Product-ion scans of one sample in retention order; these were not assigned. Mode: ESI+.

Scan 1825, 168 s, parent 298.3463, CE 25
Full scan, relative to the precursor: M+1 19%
256.2631 (4), 257.2663 (25), 280.2336 (1), 298.3460 (100)

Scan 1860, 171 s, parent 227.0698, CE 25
84.9601 (30), 90.9769 (100), 102.9704 (5), 125.0959 (4), 125.9862 (16), 137.1320 (2), 143.9965 (25), 145.0169 (2), 158.9637 (15), 162.0070 (3), 163.0274 (7), 167.0128 (5), 184.0992 (8), 186.0431 (3), 191.1061 (4), 209.1165 (2), 209.1534 (2)

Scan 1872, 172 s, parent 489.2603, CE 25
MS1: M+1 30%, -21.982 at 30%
80.9482 (1), 90.9766 (3), 204.9560 (1), 205.8695 (1), 232.7474 (1), 341.1723 (1), 393.6646 (1), 411.7271 (1), 418.9939 (3), 443.9360 (1), 448.1396 (1), 448.2078 (1), 454.3627 (1), 471.7068 (1), 489.2599 (100)

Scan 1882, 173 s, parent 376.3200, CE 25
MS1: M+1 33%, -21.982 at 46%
90.9767 (4), 146.9111 (1), 214.9215 (1), 214.9426 (1), 335.2012 (2), 353.2114 (18), 376.3174 (100)

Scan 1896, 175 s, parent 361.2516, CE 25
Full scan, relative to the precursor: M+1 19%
320.2254 (22), 338.2357 (100), 356.2458 (3), 361.2516 (12)

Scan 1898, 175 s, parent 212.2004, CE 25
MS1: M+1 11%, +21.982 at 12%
81.0703 (6), 83.0860 (11), 95.0858 (10), 97.0649 (5), 97.1014 (16), 100.0759 (8), 107.0856 (5), 109.1012 (4), 111.0806 (5), 111.1171 (7), 114.0913 (9), 121.1012 (10), 123.1169 (3), 125.0961 (5), 126.1270 (2), 128.1071 (6), 135.1166 (7), 139.1113 (4), 142.1228 (3), 149.1323 (4), 153.1630 (3), 156.1386 (3), 167.1547 (6), 177.1635 (38), 190.0163 (4), 195.1740 (28), 197.0957 (3), 212.1993 (100)

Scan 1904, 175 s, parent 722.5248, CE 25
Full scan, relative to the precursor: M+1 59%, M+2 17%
184.0730 (3), 301.2520 (100), 321.7656 (11), 331.2815 (2), 335.1901 (20), 338.2360 (3), 349.1699 (5), 353.2014 (9), 354.2088 (6), 367.1796 (15), 381.1580 (3), 382.2039 (6), 413.2585 (8), 440.1708 (2), 441.1765 (3), 441.8881 (29), 616.4587 (6), 652.4803 (2), 680.4740 (5)

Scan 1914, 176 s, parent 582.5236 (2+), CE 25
301.2520 (100), 301.7536 (27), 321.7653 (12), 322.2668 (3), 441.8879 (22), 442.3897 (10)

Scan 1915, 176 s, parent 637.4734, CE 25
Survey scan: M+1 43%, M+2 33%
184.0732 (6), 320.2255 (9), 338.2360 (37), 356.2020 (100), 374.2127 (17), 397.2282 (14), 416.2596 (5)

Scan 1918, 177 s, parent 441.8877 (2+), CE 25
301.2519 (100), 301.7537 (28), 321.7653 (13), 322.2665 (4), 441.8882 (4)

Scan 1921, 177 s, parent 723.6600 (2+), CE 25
301.2519 (100), 302.2548 (5), 321.7653 (11), 322.2669 (4), 335.1897 (3), 336.1933 (2), 441.8877 (42), 442.3896 (27), 442.8904 (5), 462.4017 (3), 681.4778 (3)

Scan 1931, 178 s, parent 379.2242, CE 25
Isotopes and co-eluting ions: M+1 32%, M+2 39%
90.9768 (10), 158.0106 (8), 170.0108 (13), 174.0054 (19), 184.0263 (67), 188.0212 (55), 198.0417 (39), 202.0369 (44), 211.0375 (7), 212.0570 (12), 216.0534 (9), 223.0999 (5), 225.0525 (7), 226.0728 (10), 236.8764 (6), 237.1154 (7), 240.0886 (9), 254.8888 (6), 278.9239 (7), 296.1510 (16), 296.9344 (7), 320.2255 (11), 336.1815 (6), 337.9737 (21), 338.1973 (100), 338.2370 (58), 361.2530 (7), 379.2209 (10)

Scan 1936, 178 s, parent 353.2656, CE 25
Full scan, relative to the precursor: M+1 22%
81.0704 (2), 90.9770 (3), 95.0860 (2), 109.1009 (2), 110.9759 (1), 165.1651 (1), 229.1099 (1), 235.9205 (1), 293.0622 (1), 302.2532 (1), 353.2658 (100)

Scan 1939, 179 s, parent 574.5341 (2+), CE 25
90.9770 (2), 215.0809 (3), 272.2590 (5), 293.2627 (31), 293.7638 (10), 302.2685 (48), 302.7702 (19), 311.2737 (5), 313.7755 (10), 314.2794 (4), 322.7816 (2), 323.2924 (4), 433.8988 (100), 434.4004 (58), 442.9042 (16), 443.4057 (7), 454.4124 (37), 454.9138 (21), 463.9271 (10), 464.4279 (7), 574.5344 (15)

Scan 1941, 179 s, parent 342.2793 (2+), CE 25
301.2519 (100), 321.7651 (13), 322.2675 (4)

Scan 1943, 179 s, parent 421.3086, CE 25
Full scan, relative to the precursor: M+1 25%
81.0704 (5), 90.9768 (12), 109.0762 (18), 126.0216 (5), 155.0109 (8), 182.0480 (5), 217.9652 (4), 320.2265 (24), 338.2358 (100), 361.2519 (10), 376.2542 (5), 379.2606 (7), 380.1685 (32), 421.3104 (9)

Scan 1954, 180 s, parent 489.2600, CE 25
90.9768 (5), 95.0858 (2), 131.1715 (2), 178.8493 (2), 252.7313 (2), 338.2352 (3), 415.1577 (2), 418.9942 (4), 448.1385 (4), 454.3571 (3), 489.2598 (100)

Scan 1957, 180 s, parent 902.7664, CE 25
80.9477 (9), 184.0732 (11), 193.1609 (9), 340.2258 (25), 358.2347 (100), 476.1511 (10), 603.5280 (39), 621.4948 (62)

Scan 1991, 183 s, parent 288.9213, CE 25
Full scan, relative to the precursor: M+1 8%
90.9769 (100), 220.9340 (60)

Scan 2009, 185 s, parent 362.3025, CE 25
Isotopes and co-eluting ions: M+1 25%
80.9479 (1), 81.0697 (1), 90.9771 (3), 96.9216 (1), 158.9631 (2), 164.9206 (2), 226.9507 (1), 244.9000 (1), 253.8641 (1), 256.2633 (1), 271.2259 (1), 284.8549 (1), 294.8774 (4), 300.2881 (1), 316.8690 (1), 321.2085 (1), 327.2527 (2), 339.2331 (2), 362.3005 (100)

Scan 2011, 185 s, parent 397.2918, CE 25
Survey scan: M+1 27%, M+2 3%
397.2915 (100)

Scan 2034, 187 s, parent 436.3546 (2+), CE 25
81.7431 (1), 86.0969 (6), 90.9771 (7), 114.7193 (1), 124.9997 (6), 126.0373 (8), 134.4977 (1), 144.2245 (1), 149.0230 (3), 167.0322 (1), 169.0255 (1), 184.0731 (6), 188.7034 (1), 195.1229 (1), 198.9891 (1), 214.5581 (2), 220.9345 (12), 251.4040 (1), 288.9214 (12), 301.8520 (1), 319.8704 (1), 346.2773 (1), 350.8926 (2), 363.1820 (2), 436.3606 (100), 576.3756 (1), 717.9143 (1)

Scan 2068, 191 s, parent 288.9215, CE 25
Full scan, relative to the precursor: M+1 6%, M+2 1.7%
90.9769 (100), 220.9341 (55)

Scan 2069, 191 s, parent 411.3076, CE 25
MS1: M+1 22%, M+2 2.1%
82.9452 (1), 90.9770 (1), 411.3068 (100)

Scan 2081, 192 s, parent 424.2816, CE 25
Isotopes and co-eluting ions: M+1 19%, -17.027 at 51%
80.9482 (7), 90.9770 (70), 96.9219 (4), 96.9926 (8), 149.0226 (6), 167.0335 (4), 220.9341 (100), 237.1494 (5), 239.1488 (6), 252.1370 (5), 266.1506 (7), 288.9212 (70), 288.9559 (3), 300.2874 (7), 304.2607 (10), 356.8504 (5), 378.9893 (4), 383.2230 (7), 397.8828 (4)

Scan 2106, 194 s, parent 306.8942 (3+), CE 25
90.9770 (100), 158.9639 (9), 214.8841 (3), 216.8993 (8), 238.9070 (18), 260.8870 (6), 271.1684 (2), 289.1786 (7)

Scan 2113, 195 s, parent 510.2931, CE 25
86.0968 (4), 104.1072 (100), 124.9998 (2), 167.9795 (12), 184.0730 (10), 449.2396 (24), 510.2945 (26)

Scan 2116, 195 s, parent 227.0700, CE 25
84.9601 (33), 90.9770 (100), 95.0858 (2), 102.9705 (5), 125.0959 (4), 125.9862 (16), 143.9966 (24), 158.9639 (18), 162.0071 (3), 163.0272 (6), 167.0126 (6), 184.0991 (5), 186.0433 (4), 189.1113 (3), 191.1065 (3), 209.1536 (2), 210.1853 (5)

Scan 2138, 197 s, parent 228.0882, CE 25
81.0705 (14), 83.0860 (21), 90.9769 (17), 93.0702 (8), 95.0858 (39), 97.0650 (9), 97.1013 (21), 109.1014 (36), 111.0805 (10), 119.0857 (10), 125.9856 (7), 129.0910 (7), 133.1010 (12), 137.0959 (10), 142.9907 (9), 145.9543 (10), 147.1163 (15), 149.1323 (8), 151.1118 (7), 151.1478 (13), 163.9646 (42), 168.9636 (13), 175.1480 (100), 186.9808 (12), 193.1587 (62), 210.1494 (7), 211.0969 (7), 211.1691 (25)

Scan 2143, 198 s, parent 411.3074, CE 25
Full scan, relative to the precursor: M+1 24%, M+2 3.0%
411.3071 (100)

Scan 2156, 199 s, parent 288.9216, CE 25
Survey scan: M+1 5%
90.9770 (100), 220.9341 (58)

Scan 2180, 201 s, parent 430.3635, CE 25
80.9482 (16), 90.9769 (92), 121.8902 (13), 125.0392 (12), 154.9180 (12), 158.9640 (62), 214.8214 (15), 214.8411 (14), 220.9352 (13), 226.9509 (100), 294.8785 (57), 316.8668 (16), 360.0291 (35), 361.0240 (13), 362.8623 (17), 387.8463 (20)

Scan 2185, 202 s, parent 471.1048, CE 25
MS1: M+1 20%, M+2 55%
80.9479 (3), 90.9769 (14), 116.0529 (9), 120.9564 (2), 128.1433 (3), 172.1151 (21), 194.9329 (3), 203.9997 (2), 205.9854 (7), 220.9342 (12), 262.9223 (3), 282.9026 (4), 286.0364 (5), 288.9214 (7), 291.7061 (2), 291.7490 (2), 294.8802 (3), 334.9126 (4), 345.9917 (2), 362.8656 (4), 403.2355 (2), 411.3223 (2), 413.3249 (2), 471.1047 (100)

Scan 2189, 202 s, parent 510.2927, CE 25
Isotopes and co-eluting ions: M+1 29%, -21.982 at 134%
86.0966 (2), 90.9770 (2), 104.1072 (52), 124.9373 (2), 167.9793 (43), 184.0728 (6), 449.2396 (66), 467.2505 (5), 510.2917 (100)

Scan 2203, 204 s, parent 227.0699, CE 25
81.0704 (4), 83.0858 (3), 84.9601 (32), 90.9769 (100), 95.0856 (3), 102.9705 (4), 107.0856 (3), 109.1016 (3), 125.0959 (4), 125.9861 (15), 143.9966 (24), 158.9638 (17), 162.0069 (3), 163.0273 (8), 167.0122 (5), 174.1355 (4), 184.0993 (6), 186.0432 (4), 191.1067 (3), 209.1520 (3), 210.1848 (28)

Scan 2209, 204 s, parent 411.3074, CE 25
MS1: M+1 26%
411.3069 (100)

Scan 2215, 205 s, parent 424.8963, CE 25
79.1022 (2), 81.0701 (4), 83.0862 (3), 85.0653 (3), 90.9770 (54), 95.0856 (6), 96.9220 (5), 107.0588 (3), 109.1008 (3), 113.0602 (3), 133.0856 (3), 164.9203 (3), 220.9340 (100), 239.1499 (4), 288.9214 (78), 356.8486 (4)

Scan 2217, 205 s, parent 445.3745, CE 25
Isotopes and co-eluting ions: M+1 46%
76.0220 (36), 90.9771 (68), 95.0867 (16), 102.0899 (14), 176.9919 (100), 250.9381 (16), 280.7578 (17), 301.8123 (22), 308.9156 (31), 324.2699 (19), 359.0270 (37), 380.0023 (18), 422.8048 (20)

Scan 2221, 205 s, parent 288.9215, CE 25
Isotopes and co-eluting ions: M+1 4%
90.9769 (100), 220.9341 (62)

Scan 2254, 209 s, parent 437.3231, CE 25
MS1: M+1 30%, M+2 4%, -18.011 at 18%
90.9769 (3), 169.0250 (1), 220.9340 (4), 288.9216 (2), 437.3223 (100)

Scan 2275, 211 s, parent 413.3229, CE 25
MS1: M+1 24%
413.3226 (100)

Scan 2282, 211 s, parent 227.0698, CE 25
81.0704 (2), 84.9601 (31), 90.9769 (100), 95.0858 (2), 102.9705 (5), 125.0959 (3), 125.9862 (15), 143.9966 (25), 158.9638 (18), 162.0068 (4), 163.0274 (7), 167.0126 (5), 184.0992 (5), 186.0430 (4), 189.1113 (2), 191.1061 (2), 209.1168 (2), 209.1511 (2), 210.1845 (5)

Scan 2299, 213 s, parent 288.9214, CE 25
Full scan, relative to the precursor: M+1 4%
90.9769 (100), 220.9341 (59)

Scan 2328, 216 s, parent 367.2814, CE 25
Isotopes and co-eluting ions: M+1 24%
80.9485 (5), 83.0861 (1), 90.9772 (4), 107.9670 (2), 123.1173 (2), 206.0874 (1), 217.9654 (1), 298.9319 (2), 344.9758 (2), 367.2817 (100)

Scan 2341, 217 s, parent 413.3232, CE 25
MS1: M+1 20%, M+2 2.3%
90.9771 (1), 413.3225 (100)

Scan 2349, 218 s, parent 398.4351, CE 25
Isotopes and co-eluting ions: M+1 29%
90.9768 (1), 262.9221 (1), 398.4346 (100)

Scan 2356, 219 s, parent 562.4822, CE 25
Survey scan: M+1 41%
87.0441 (1), 90.9767 (2), 140.9643 (1), 216.1987 (2), 219.1740 (9), 220.9336 (1), 227.8259 (1), 261.7397 (1), 278.8961 (1), 284.2941 (32), 288.9230 (4), 302.3053 (1), 305.2126 (2), 330.8457 (1), 516.2039 (4), 562.4815 (100)

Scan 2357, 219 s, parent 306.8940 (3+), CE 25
90.9769 (100), 158.9635 (9), 216.8989 (8), 238.9067 (20), 260.8878 (7), 289.1796 (5)

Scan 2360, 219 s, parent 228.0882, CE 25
81.0703 (14), 83.0860 (21), 84.9601 (13), 90.9768 (26), 95.0858 (35), 97.1012 (21), 109.1012 (41), 111.0806 (13), 119.0859 (12), 123.0803 (11), 133.1011 (13), 135.1169 (9), 137.0959 (11), 142.9913 (13), 143.9964 (12), 145.9542 (17), 147.1165 (13), 151.0754 (9), 151.1479 (16), 163.9645 (61), 168.9641 (26), 175.1477 (100), 186.9804 (21), 193.1582 (78), 210.1506 (9), 210.1856 (11), 211.0961 (13), 211.1684 (26)

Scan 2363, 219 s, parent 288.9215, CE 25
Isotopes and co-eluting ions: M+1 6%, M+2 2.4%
90.9769 (100), 220.9340 (55)

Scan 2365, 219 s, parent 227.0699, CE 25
84.9601 (27), 90.9769 (100), 102.9705 (4), 125.0958 (3), 125.9862 (14), 143.9966 (21), 145.0164 (2), 158.9637 (17), 162.0073 (3), 163.0277 (7), 167.0123 (4), 184.0988 (5), 186.0432 (3), 189.1117 (2), 191.1061 (3), 210.1847 (2)

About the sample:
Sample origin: Homo sapiens
Mass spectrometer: ABI Sciex 6600 TripleTOF
Study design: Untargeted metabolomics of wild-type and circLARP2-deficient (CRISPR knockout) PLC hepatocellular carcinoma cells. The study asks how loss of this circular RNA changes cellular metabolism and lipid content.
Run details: material: Cultured cells; genotype: circLARP2 knockout; strain: PLC/PRF/5 (PLC) hepatocellular carcinoma cell line; chromatography: HILIC; ACQUITY UPLC BEH Amide (100 x 2.1mm,1.7um)
Study: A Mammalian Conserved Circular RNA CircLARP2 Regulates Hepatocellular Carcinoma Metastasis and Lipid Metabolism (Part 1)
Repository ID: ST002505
